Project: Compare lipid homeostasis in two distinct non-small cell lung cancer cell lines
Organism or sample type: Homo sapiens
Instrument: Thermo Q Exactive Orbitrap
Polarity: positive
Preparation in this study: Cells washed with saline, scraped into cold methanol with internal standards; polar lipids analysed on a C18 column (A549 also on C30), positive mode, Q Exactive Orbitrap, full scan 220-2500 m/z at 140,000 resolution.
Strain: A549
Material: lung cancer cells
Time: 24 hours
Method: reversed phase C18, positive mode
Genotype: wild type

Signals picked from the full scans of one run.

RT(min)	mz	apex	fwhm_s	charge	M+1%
6.77	326.378	3.6e5	9	1	27
6.77	590.322	3.2e5	6	1	36
6.78	544.340	2.0e6	6	1	30
6.78	572.334	4.2e5	6	1	30
6.78	542.321	2.6e5	6	1	31
6.79	512.415	7.6e5	6	1	32
6.79	566.321	6.0e5	6	1	30
6.79	311.294	5.4e5	6	1	22
6.79	283.224	2.6e5	7	-	-
6.80	570.457	6.3e5	12	-	-
6.81	214.253	3.4e5	14	1	16
6.87	330.245	1.9e6	8	1	30
6.87	518.321	1.7e6	6	1	23
6.87	468.389	8.0e5	6	1	25
6.87	526.431	6.7e5	10	1	32
6.87	271.312	6.6e5	8	1	23
6.87	207.032	5.5e5	4	-	-
6.87	508.339	5.2e5	7	1	28
6.87	552.269	3.4e5	6	1	29
6.87	746.561	2.7e5	7	1	51
6.87	570.355	2.2e5	5	-	-
6.87	554.288	2.2e5	6	-	-
6.88	288.317	2.3e6	7	-	-
6.88	259.312	1.4e6	7	1	16
6.88	328.309	1.4e6	8	-	-
6.88	530.287	1.4e6	5	1	30
6.88	533.297	7.0e5	6	1	56
6.88	499.349	5.0e5	6	1	31
6.88	400.341	3.7e5	6	1	29
6.89	306.327	8.7e5	8	-	-
6.89	311.178	2.7e5	8	-	-
6.89	345.289	2.4e5	8	1	26
6.90	282.279	1.1e6	8	1	18
6.90	300.289	4.5e5	7	1	17
6.90	315.173	2.6e5	6	1	32
6.91	322.271	6.8e5	8	1	19
6.93	371.100	1.0e6	5	1	29
6.93	355.069	9.6e5	5	1	25
6.93	445.119	6.2e5	5	1	32
6.93	485.112	5.9e5	5	1	40
6.93	463.130	3.0e5	5	1	34
6.93	327.271	2.4e5	109	-	-
6.93	429.088	2.3e5	5	1	39
6.94	702.535	4.0e5	5	-	-
6.94	331.224	2.3e5	7	-	-
6.94	475.405	2.3e5	5	-	-
6.95	482.405	5.7e5	10	1	29
6.95	424.363	4.9e5	6	1	27
6.95	407.336	3.5e5	6	1	21
6.95	497.383	3.0e5	10	-	-
6.97	402.357	1.1e6	7	1	26
6.97	583.324	2.8e5	5	1	26
6.97	228.232	1.5e6	6	1	15
6.97	351.229	3.4e5	5	-	-
6.98	287.237	1.3e6	7	1	21
6.98	327.229	8.5e5	6	1	23
6.99	658.510	4.6e5	7	1	35
6.99	491.292	4.3e5	6	1	34
7.00	399.358	7.0e5	6	1	22
7.00	421.339	5.4e5	6	1	21
7.02	296.295	2.5e5	6	1	25
7.03	570.355	9.5e5	6	1	36
7.03	352.245	8.6e5	6	1	22
7.03	592.337	2.7e5	6	-	-
7.03	306.240	2.6e5	6	-	-
7.03	504.308	2.3e5	7	1	28
7.04	284.331	6.6e5	15	1	21
7.04	389.312	3.1e5	5	1	19
7.04	405.333	2.8e5	6	1	23
7.05	363.310	3.7e5	6	1	22
7.06	356.261	4.1e5	10	-	-
7.06	526.313	3.1e5	9	1	26
7.06	331.330	2.9e5	8	-	-
7.08	499.349	3.5e6	6	1	26
7.08	600.324	1.1e6	5	1	28
7.08	576.280	8.8e5	5	1	27
7.08	506.372	7.3e5	6	-	-
7.08	614.483	6.8e5	6	1	32
7.08	508.379	6.6e5	6	-	-
7.08	511.389	6.5e5	6	1	27
7.08	207.032	5.0e5	8	-	-
7.08	503.362	5.0e5	6	-	-
7.08	638.270	4.9e5	6	1	33
7.08	309.349	3.9e5	8	1	21
7.08	529.358	3.7e5	5	1	56
7.08	438.378	3.6e5	11	-	-
7.08	531.365	3.5e5	6	1	40
7.08	513.396	3.0e5	5	1	25
7.08	528.354	2.8e5	5	-	-
7.08	527.351	2.8e5	5	-	-
7.08	540.303	2.7e5	5	1	26
7.08	524.336	2.7e5	5	-	-
7.08	289.201	2.4e5	12	-	-
7.08	533.371	2.4e5	6	1	35
7.08	526.347	2.3e5	5	-	-
7.09	521.331	1.2e6	6	1	23
7.09	507.376	1.1e6	6	-	-
7.09	509.383	1.0e6	6	1	44
7.09	505.369	8.2e5	6	-	-
7.09	504.366	6.2e5	6	-	-
